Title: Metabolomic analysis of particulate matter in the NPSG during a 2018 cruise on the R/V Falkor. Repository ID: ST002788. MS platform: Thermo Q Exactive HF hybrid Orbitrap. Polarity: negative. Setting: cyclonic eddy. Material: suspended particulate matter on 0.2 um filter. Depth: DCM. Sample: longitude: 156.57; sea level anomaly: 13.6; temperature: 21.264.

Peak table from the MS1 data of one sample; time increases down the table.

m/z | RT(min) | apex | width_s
247.082 | 2.07 | 1.4e5 | 12
111.044 | 2.07 | 1.4e5 | 43
255.088 | 2.07 | 1.1e5 | 6
137.060 | 2.07 | 1.1e5 | 8
60.869 | 2.08 | 5.1e5 | 7
125.060 | 2.08 | 1.8e5 | 17
92.021 | 2.08 | 1.5e5 | 5
127.075 | 2.08 | 1.3e5 | 35
299.114 | 2.08 | 1.2e5 | 31
139.075 | 2.08 | 1.2e5 | 19
150.055 | 2.08 | 1.2e5 | 7
185.045 | 2.08 | 1.0e5 | 29
161.081 | 2.10 | 6.0e5 | 138
60.957 | 2.10 | 3.2e5 | 100
61.009 | 2.10 | 1.5e5 | 24
215.129 | 2.10 | 1.1e5 | 5
203.056 | 2.11 | 9.6e4 | 13
117.091 | 2.11 | 8.5e4 | 7
387.203 | 2.11 | 8.2e4 | 8
107.049 | 2.11 | 7.2e4 | 8
227.335 | 2.13 | 2.1e5 | 36
205.108 | 2.13 | 1.6e5 | 16
101.023 | 2.13 | 1.5e5 | 27
229.072 | 2.13 | 1.0e5 | 14
82.040 | 2.14 | 5.8e5 | 9
92.024 | 2.14 | 5.2e5 | 4
68.013 | 2.14 | 4.2e5 | 12
134.035 | 2.14 | 3.3e5 | 17
81.045 | 2.14 | 3.3e5 | 16
118.040 | 2.14 | 2.5e5 | 27
84.008 | 2.14 | 1.1e5 | 17
231.087 | 2.16 | 4.7e5 | 32
154.947 | 2.16 | 3.7e5 | 32
186.078 | 2.16 | 1.7e5 | 7
261.098 | 2.16 | 1.6e5 | 31
83.049 | 2.16 | 1.4e5 | 68
321.156 | 2.16 | 1.1e5 | 25
365.182 | 2.16 | 1.0e5 | 6
301.166 | 2.16 | 9.8e4 | 15
78.918 | 2.17 | 1.2e5 | 34
277.166 | 2.17 | 1.1e5 | 9
74.993 | 2.19 | 4.5e5 | 125
60.976 | 2.19 | 1.8e5 | 25
117.928 | 2.19 | 9.0e4 | 13
87.008 | 2.20 | 4.3e5 | 32
130.040 | 2.20 | 3.7e5 | 6
61.027 | 2.20 | 2.8e5 | 39
60.978 | 2.20 | 1.9e5 | 12
167.087 | 2.20 | 1.3e5 | 8
194.905 | 2.22 | 2.7e5 | 36
243.160 | 2.22 | 1.7e5 | 15
89.023 | 2.22 | 1.2e5 | 24
85.998 | 2.22 | 1.1e5 | 12
77.968 | 2.22 | 1.0e5 | 8
235.119 | 2.25 | 4.4e5 | 151
101.060 | 2.25 | 3.9e5 | 31
180.958 | 2.25 | 1.6e5 | 35
128.034 | 2.25 | 1.4e5 | 50
160.911 | 2.25 | 1.3e5 | 11
192.030 | 2.25 | 1.3e5 | 10
117.055 | 2.25 | 1.1e5 | 24
60.869 | 2.26 | 5.4e5 | 9
319.140 | 2.26 | 1.7e5 | 45
61.009 | 2.26 | 1.4e5 | 12
60.982 | 2.28 | 4.7e5 | 6
357.062 | 2.28 | 2.3e5 | 10
187.061 | 2.28 | 2.2e5 | 26
92.021 | 2.28 | 1.1e5 | 8
299.114 | 2.28 | 9.8e4 | 22
65.013 | 2.31 | 4.3e5 | 9
209.045 | 2.31 | 3.5e5 | 21
136.051 | 2.31 | 3.5e5 | 22
163.062 | 2.31 | 2.9e5 | 11
122.035 | 2.31 | 2.4e5 | 9
110.035 | 2.31 | 2.3e5 | 26
114.019 | 2.31 | 1.9e5 | 32
301.129 | 2.31 | 1.7e5 | 6
285.135 | 2.31 | 1.2e5 | 18
61.009 | 2.33 | 1.9e5 | 56
246.930 | 2.34 | 1.1e5 | 6
92.024 | 2.37 | 4.4e5 | 6
123.055 | 2.37 | 3.3e5 | 11
120.056 | 2.37 | 3.1e5 | 11
108.056 | 2.37 | 1.6e5 | 6
191.092 | 2.37 | 1.5e5 | 29
119.034 | 2.37 | 1.4e5 | 45
111.019 | 2.37 | 1.2e5 | 10
193.072 | 2.37 | 7.8e4 | 5
172.957 | 2.39 | 6.5e5 | 107
114.935 | 2.39 | 4.7e5 | 11
148.051 | 2.39 | 2.7e5 | 8
131.035 | 2.39 | 2.6e5 | 24
107.024 | 2.39 | 2.2e5 | 5
138.066 | 2.39 | 2.1e5 | 33
186.078 | 2.39 | 1.9e5 | 5
99.019 | 2.39 | 1.3e5 | 15
96.984 | 2.39 | 1.1e5 | 12
312.171 | 2.40 | 1.0e5 | 5
100.039 | 2.42 | 1.3e5 | 25
403.198 | 2.43 | 9.5e4 | 5
